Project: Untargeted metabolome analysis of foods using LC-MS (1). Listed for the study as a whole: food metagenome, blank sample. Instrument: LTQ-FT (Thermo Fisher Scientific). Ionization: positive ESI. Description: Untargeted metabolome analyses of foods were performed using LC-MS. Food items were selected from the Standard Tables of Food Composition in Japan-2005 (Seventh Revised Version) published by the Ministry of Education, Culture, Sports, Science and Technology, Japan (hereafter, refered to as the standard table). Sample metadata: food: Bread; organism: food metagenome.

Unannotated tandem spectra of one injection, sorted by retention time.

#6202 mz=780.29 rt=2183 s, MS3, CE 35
230.0371 = 14
232.4565 = 17
484.4933 = 19
626.4703 = 32
670.9150 = 9
679.4872 = 10
717.6822 = 62
727.1819 = 91
739.6232 = 77
744.4869 = 61
758.1268 = 100

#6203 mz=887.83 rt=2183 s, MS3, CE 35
497.6034 = 38
594.7192 = 21
631.9065 = 25
682.1756 = 28
706.4003 = 16
752.7115 = 17
757.0928 = 31
773.7302 = 41
782.1360 = 42
792.4175 = 38
798.7391 = 58
804.5472 = 34
811.6042 = 90
813.5485 = 15
815.2424 = 34
817.6442 = 46
819.4439 = 33
821.1140 = 100
822.7203 = 46
831.1752 = 24
843.4995 = 90
844.1489 = 61
854.4129 = 30
858.5533 = 52
862.5031 = 31
866.6952 = 20
872.1816 = 61
873.0704 = 27

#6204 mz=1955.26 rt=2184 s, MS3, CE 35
1286.0688 = 1
1473.5605 = 2
1727.2136 = 1
1774.5991 = 10
1813.6978 = 23
1815.1501 = 2
1838.9253 = 2
1858.3015 = 3
1874.9534 = 10
1879.4895 = 11
1880.2000 = 2
1890.9485 = 3
1896.5222 = 3
1902.2786 = 1
1904.1335 = 33
1912.4324 = 100
1916.3806 = 12
1928.4221 = 3
1933.3083 = 14
1934.8169 = 2
1935.7625 = 3
1937.2437 = 5
1937.8447 = 40
1943.6956 = 2
1944.3298 = 9
1947.1008 = 3
1948.5098 = 4
1951.8264 = 3

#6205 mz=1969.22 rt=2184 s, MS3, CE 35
611.6454 = 3
1297.8252 = 3
1637.0725 = 6
1678.1909 = 2
1851.6443 = 1
1859.1111 = 7
1863.1064 = 14
1872.0225 = 1
1874.5281 = 7
1876.0562 = 2
1886.1550 = 1
1889.0386 = 2
1898.4417 = 6
1903.0146 = 6
1916.1899 = 8
1917.5322 = 100
1924.9387 = 9
1928.5525 = 10
1930.0750 = 9
1932.3987 = 1
1934.7786 = 7
1940.9202 = 2
1946.6675 = 10
1950.1140 = 11
1954.0315 = 8
1961.2935 = 6
1966.7695 = 2

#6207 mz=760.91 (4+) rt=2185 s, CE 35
706.6400 = 20
734.1600 = 11
738.6066 = 80
739.8273 = 21
746.9232 = 25
853.7618 = 10
865.6313 = 14
871.7856 = 78
920.0627 = 9
923.8276 = 10
935.7720 = 44
941.8516 = 90
973.6872 = 14
984.3162 = 10
993.2874 = 18
1018.1790 = 40
1878.8046 = 13
1927.4065 = 20
1946.6534 = 100
1947.6149 = 16
1950.2976 = 10
1963.5018 = 42
1976.6311 = 9
1984.7405 = 44
1986.9119 = 12
1991.9890 = 16
1996.3077 = 21
1999.6400 = 9

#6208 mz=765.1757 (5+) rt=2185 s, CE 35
709.6970 = 18
731.9660 = 23
735.6053 = 34
739.1435 = 42
747.2064 = 7
754.8787 = 8
787.4680 = 6
806.7249 = 6
826.3516 = 18
830.9089 = 8
851.1945 = 7
854.9896 = 10
862.7138 = 8
882.7413 = 7
886.9861 = 57
891.4668 = 37
914.9612 = 28
915.6347 = 14
919.3313 = 100
923.7971 = 91
1819.5325 = 18
1949.8752 = 7
1951.0172 = 61
1964.3167 = 10
1976.8300 = 6
1991.4415 = 7
1996.8414 = 13
1998.4086 = 8

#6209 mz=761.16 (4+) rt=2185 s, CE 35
679.6489 = 6
710.8804 = 9
716.8638 = 7
727.2851 = 6
734.1766 = 36
738.5917 = 100
739.7635 = 19
742.8188 = 8
747.4909 = 16
854.0386 = 11
862.8992 = 8
865.5911 = 20
871.7996 = 75
885.5490 = 7
913.8117 = 8
917.6943 = 6
923.6979 = 10
935.8555 = 33
941.8801 = 89
973.8519 = 13
984.3484 = 11
992.9727 = 9
993.6644 = 7
1018.3826 = 27
1881.5940 = 8
1941.0608 = 9
1980.4382 = 42
1992.6503 = 25

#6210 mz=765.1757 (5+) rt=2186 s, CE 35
728.9113 = 10
731.4592 = 13
732.2371 = 16
733.4815 = 10
735.5263 = 55
736.2731 = 16
739.1832 = 21
741.9749 = 9
742.6330 = 11
749.4468 = 12
750.9025 = 11
752.8979 = 10
826.5131 = 31
831.1698 = 22
871.4570 = 13
886.9655 = 32
891.6339 = 29
919.2790 = 100
923.7368 = 98
1802.0670 = 12
1913.7677 = 11
1928.1027 = 27
1941.6007 = 25
1958.2966 = 19
1970.1820 = 14
1977.5341 = 18
1978.3910 = 20
1979.6542 = 13

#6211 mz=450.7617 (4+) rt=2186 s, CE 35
203.0340 = 2
279.1583 = 6
398.7036 = 8
405.6371 = 4
434.5105 = 2
439.0833 = 12
473.5045 = 2
490.6732 = 3
493.1784 = 2
499.1719 = 5
508.0467 = 2
516.9717 = 3
527.5988 = 3
528.8693 = 2
531.1774 = 2
533.6198 = 82
540.5772 = 6
577.3892 = 100
578.3275 = 3
594.5756 = 2
596.9105 = 2
655.8974 = 2
660.9203 = 6
667.5868 = 2
668.4175 = 2
726.5328 = 4
735.4531 = 17
736.1101 = 16

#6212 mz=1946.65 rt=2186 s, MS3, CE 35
685.3436 = 3
1632.8162 = 2
1731.8003 = 8
1755.1941 = 7
1794.6567 = 11
1809.6011 = 3
1820.6045 = 5
1821.8347 = 26
1826.7166 = 5
1846.0344 = 28
1867.2732 = 3
1873.3806 = 13
1875.2788 = 3
1883.2690 = 11
1886.5720 = 3
1896.5598 = 9
1901.1560 = 14
1904.1440 = 32
1906.2012 = 5
1907.7402 = 18
1912.0867 = 19
1913.1787 = 4
1914.4231 = 64
1925.2502 = 100
1929.7014 = 3
1936.6926 = 11
1937.3777 = 10
1939.6052 = 48

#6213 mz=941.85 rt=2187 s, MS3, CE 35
437.4085 = 2
480.2184 = 4
485.1862 = 2
644.7874 = 3
762.1553 = 3
771.1819 = 5
811.6978 = 5
821.3464 = 2
860.1365 = 2
864.2928 = 16
868.7977 = 5
884.8596 = 3
886.2647 = 11
887.6674 = 4
907.6511 = 8
910.0101 = 4
913.8102 = 63
917.6385 = 13
920.6179 = 14
923.7198 = 100
924.4352 = 3
929.0753 = 1
930.0474 = 6
931.8335 = 4

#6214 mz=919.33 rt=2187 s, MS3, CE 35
399.4204 = 10
579.0811 = 5
657.4399 = 9
719.5992 = 8
775.3608 = 12
778.2316 = 15
806.1176 = 6
806.7248 = 20
809.5331 = 10
813.9535 = 12
830.0599 = 20
834.1428 = 16
838.5090 = 100
839.9446 = 5
851.0519 = 23
853.6078 = 7
858.3986 = 29
863.3013 = 34
868.6468 = 13
881.8278 = 18
886.1967 = 5
890.8416 = 17
894.5455 = 44
895.1684 = 28
898.5366 = 14
902.8319 = 25
906.5640 = 13
908.0583 = 6
